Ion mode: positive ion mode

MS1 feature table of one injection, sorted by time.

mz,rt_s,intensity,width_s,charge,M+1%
100.012,841,2.2e1,41,-,-
165.995,841,2.0e1,4,-,-
145.955,842,2.3e1,4,-,-
154.977,842,1.4e1,3,-,-
117.963,843,1.5e1,8,-,-
100.958,844,1.1e1,5,-,-
245.882,844,2.4e1,4,-,-
149.028,844,1.1e1,5,-,-
554.561,844,1.0e1,5,-,-
795.552,845,1.3e1,4,-,-
101.072,846,2.5e1,10,-,-
140.998,846,3.5e1,3,-,-
485.121,846,1.8e1,3,-,-
443.336,847,2.3e1,4,-,-
284.914,848,2.5e1,4,-,-
620.603,848,1.0e1,5,-,-
145.958,849,3.1e1,13,-,-
142.992,849,2.2e1,16,-,-
466.433,849,1.0e1,11,-,-
243.888,849,4.8e1,12,-,-
487.358,849,1.3e1,9,-,-
241.883,850,2.2e1,8,-,-
156.993,850,1.7e1,3,-,-
125.972,850,1.3e1,3,-,-
566.568,851,9.6e0,9,-,-
399.318,851,2.0e1,5,-,-
154.966,852,1.1e1,5,-,-
138.982,853,1.2e1,3,-,-
256.918,853,1.2e1,2,-,-
658.502,853,1.1e1,6,-,-
580.583,854,1.2e1,2,-,-
293.880,854,9.1e0,4,-,-
142.995,854,1.9e1,7,-,-
443.332,854,1.4e1,7,-,-
167.987,854,1.1e1,4,-,-
648.665,854,1.0e1,4,-,-
165.992,855,2.3e1,8,-,-
243.889,855,4.9e1,3,-,-
223.993,855,2.0e1,3,-,-
182.963,856,3.2e1,13,-,-
284.917,856,2.9e1,9,-,-
101.010,856,1.5e1,12,-,-
138.980,857,9.1e0,5,-,-
510.484,857,9.1e0,5,-,-
508.496,857,9.1e0,3,-,-
608.625,858,1.3e1,4,-,-
156.990,858,1.1e1,4,-,-
145.956,858,3.0e1,14,-,-
492.475,858,1.1e1,5,-,-
765.517,859,9.1e0,3,-,-
399.306,859,1.4e1,5,-,-
137.967,859,1.1e1,4,-,-
286.903,860,1.4e1,5,-,-
293.882,860,1.3e1,7,-,-
580.584,860,9.5e0,4,-,-
115.966,861,2.4e1,7,-,-
633.410,861,1.2e1,3,-,-
141.960,862,2.1e1,2,-,-
113.964,862,1.8e1,6,-,-
531.379,862,1.0e1,5,-,-
443.338,862,1.7e1,4,-,-
590.572,863,9.5e0,3,-,-
245.882,863,2.6e1,10,-,-
552.548,863,1.3e1,3,-,-
100.959,864,1.4e1,7,-,-
487.367,865,1.6e1,9,-,-
660.647,865,9.1e0,3,-,-
141.983,865,4.8e1,7,-,-
594.607,865,1.4e1,6,-,-
100.011,865,1.4e1,5,-,-
606.589,865,1.0e1,4,-,-
399.309,866,2.9e1,9,-,-
142.995,866,2.2e1,3,-,-
101.013,866,1.2e1,4,-,-
582.590,866,1.0e1,6,-,-
422.382,866,1.2e1,7,-,-
540.558,866,1.1e1,6,-,-
443.344,867,2.2e1,3,-,-
149.023,867,1.0e1,6,-,-
114.018,867,1.0e1,6,-,-
408.383,867,9.1e0,5,-,-
630.592,867,9.1e0,3,-,-
510.500,867,1.1e1,3,-,-
453.789,868,1.0e1,13,-,-
494.466,868,1.5e1,5,-,-
606.599,868,1.2e1,3,-,-
639.161,868,1.0e1,5,-,-
223.989,869,2.3e1,9,-,-
185.986,869,9.1e0,3,-,-
117.963,869,1.4e1,5,-,-
478.433,869,9.1e0,6,-,-
245.886,870,2.6e1,8,-,-
291.893,870,1.2e1,7,-,-
256.919,870,1.2e1,5,-,-
508.483,870,1.0e1,11,-,-
110.020,870,1.7e1,3,-,-
566.565,870,1.4e1,4,-,-
313.902,871,9.1e0,4,-,-
496.487,871,9.1e0,6,-,-
608.620,871,1.2e1,4,-,-
